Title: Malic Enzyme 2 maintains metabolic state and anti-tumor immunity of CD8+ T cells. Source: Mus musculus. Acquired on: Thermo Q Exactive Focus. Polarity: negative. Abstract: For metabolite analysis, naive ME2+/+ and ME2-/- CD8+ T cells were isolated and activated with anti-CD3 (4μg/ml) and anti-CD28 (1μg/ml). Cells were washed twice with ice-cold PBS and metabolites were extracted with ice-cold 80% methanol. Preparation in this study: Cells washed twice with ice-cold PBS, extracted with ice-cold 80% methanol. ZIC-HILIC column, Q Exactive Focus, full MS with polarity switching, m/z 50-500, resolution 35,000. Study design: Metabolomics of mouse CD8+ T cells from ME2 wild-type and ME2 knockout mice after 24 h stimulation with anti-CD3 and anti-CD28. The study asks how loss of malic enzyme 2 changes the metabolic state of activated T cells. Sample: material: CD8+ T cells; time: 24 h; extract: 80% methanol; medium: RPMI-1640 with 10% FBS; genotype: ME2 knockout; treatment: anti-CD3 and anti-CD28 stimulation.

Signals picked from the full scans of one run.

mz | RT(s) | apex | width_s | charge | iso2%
115.040 | 1445 | 7.3e5 | 4 | 1 | -
202.988 | 1446 | 4.6e5 | 41 | - | -
117.020 | 1446 | 2.1e5 | 203 | - | -
115.040 | 1447 | 8.8e5 | 10 | 1 | -
179.038 | 1447 | 3.1e5 | 30 | - | -
154.948 | 1449 | 1.9e6 | 20 | - | -
176.984 | 1450 | 7.4e5 | 37 | - | -
166.984 | 1450 | 6.2e5 | 39 | - | -
146.966 | 1450 | 6.0e5 | 27 | - | -
101.025 | 1450 | 3.0e5 | 587 | - | -
75.009 | 1451 | 1.5e6 | 15 | - | -
121.030 | 1453 | 9.4e5 | 16 | - | -
76.970 | 1454 | 1.7e6 | 14 | - | -
73.030 | 1454 | 5.5e5 | 19 | - | -
95.980 | 1454 | 4.6e5 | 101 | - | -
75.009 | 1455 | 1.5e6 | 10 | - | -
143.072 | 1455 | 2.2e5 | 532 | - | -
129.056 | 1456 | 5.0e5 | 218 | - | -
194.940 | 1460 | 1.9e5 | 10 | - | -
98.025 | 1462 | 8.5e5 | 12 | - | -
155.002 | 1464 | 1.1e6 | 29 | - | -
115.040 | 1464 | 8.0e5 | 16 | - | -
76.970 | 1465 | 1.6e6 | 16 | - | -
171.103 | 1465 | 6.0e5 | 24 | - | -
121.030 | 1466 | 8.9e5 | 3 | - | -
85.004 | 1468 | 8.4e5 | 25 | - | -
75.009 | 1469 | 1.3e6 | 8 | - | -
115.040 | 1472 | 7.9e5 | 7 | - | -
73.030 | 1475 | 5.3e5 | 8 | - | -
121.030 | 1475 | 9.3e5 | 17 | - | -
204.971 | 1477 | 2.2e5 | 56 | - | -
76.970 | 1478 | 1.5e6 | 9 | - | -
121.030 | 1479 | 9.0e5 | 10 | - | -
217.006 | 1481 | 1.5e5 | 5 | - | -
115.040 | 1482 | 8.5e5 | 5 | - | -
75.009 | 1483 | 1.6e6 | 10 | - | -
83.025 | 1483 | 9.9e5 | 12 | - | -
98.025 | 1483 | 9.2e5 | 14 | - | -
146.966 | 1485 | 6.5e5 | 16 | - | -
76.970 | 1485 | 1.7e6 | 5 | - | -
154.948 | 1488 | 1.9e6 | 39 | - | -
73.030 | 1488 | 5.2e5 | 13 | - | -
76.970 | 1489 | 1.6e6 | 4 | - | -
115.040 | 1489 | 8.5e5 | 7 | - | -
202.988 | 1491 | 3.9e5 | 20 | - | -
115.040 | 1492 | 8.1e5 | 6 | - | -
83.025 | 1494 | 1.1e6 | 11 | - | -
121.030 | 1494 | 9.9e5 | 5 | - | -
155.002 | 1495 | 1.2e6 | 14 | - | -
171.103 | 1495 | 5.9e5 | 6 | - | -
178.984 | 1495 | 2.6e5 | 55 | - | -
76.970 | 1496 | 1.9e6 | 7 | - | -
166.984 | 1496 | 6.7e5 | 15 | - | -
146.966 | 1496 | 6.3e5 | 10 | - | -
276.944 | 1497 | 1.4e5 | 35 | - | -
98.025 | 1498 | 1.3e6 | 9 | - | -
84.009 | 1498 | 1.7e5 | 11 | - | -
88.004 | 1498 | 1.5e5 | 12 | - | -
112.004 | 1498 | 1.4e5 | 7 | - | -
232.925 | 1499 | 1.4e6 | 212 | - | -
100.004 | 1499 | 2.5e5 | 24 | - | -
90.020 | 1499 | 1.5e5 | 13 | - | -
155.002 | 1500 | 2.2e6 | 6 | - | -
173.958 | 1500 | 1.3e6 | 11 | - | -
121.030 | 1500 | 1.2e6 | 8 | 1 | -
278.001 | 1500 | 1.9e5 | 39 | - | -
293.176 | 1500 | 1.7e5 | 9 | - | -
85.004 | 1501 | 1.1e6 | 18 | - | -
72.993 | 1501 | 7.2e5 | 23 | - | -
313.931 | 1501 | 6.1e5 | 50 | - | -
114.936 | 1501 | 4.9e5 | 4 | - | -
86.025 | 1501 | 3.3e5 | 12 | - | -
92.026 | 1501 | 3.1e5 | 19 | - | -
96.009 | 1501 | 3.1e5 | 20 | - | -
74.025 | 1501 | 3.1e5 | 20 | - | -
114.020 | 1501 | 2.9e5 | 26 | - | -
107.025 | 1501 | 2.8e5 | 16 | - | -
113.036 | 1501 | 2.8e5 | 10 | - | -
108.021 | 1501 | 2.6e5 | 17 | - | -
116.935 | 1501 | 2.6e5 | 6 | - | -
99.020 | 1501 | 2.6e5 | 21 | - | -
125.036 | 1501 | 1.7e5 | 24 | - | -
102.020 | 1501 | 1.6e5 | 10 | - | -
72.009 | 1501 | 1.6e5 | 23 | - | -
137.036 | 1501 | 1.6e5 | 18 | - | -
111.020 | 1502 | 3.3e5 | 21 | - | -
95.025 | 1502 | 2.5e5 | 30 | - | -
164.072 | 1502 | 1.9e5 | 6 | - | -
200.961 | 1503 | 6.6e5 | 13 | - | -
192.902 | 1503 | 2.8e5 | 6 | - | -
176.907 | 1503 | 2.6e5 | 10 | - | -
335.903 | 1503 | 2.6e5 | 6 | - | -
366.867 | 1503 | 2.3e5 | 5 | - | -
167.983 | 1503 | 2.2e5 | 6 | - | -
194.917 | 1503 | 2.2e5 | 14 | - | -
276.932 | 1503 | 2.1e5 | 6 | - | -
258.921 | 1503 | 2.0e5 | 7 | - | -
360.936 | 1503 | 1.6e5 | 6 | - | -
172.953 | 1503 | 1.4e5 | 6 | - | -
330.937 | 1503 | 1.4e5 | 5 | - | -
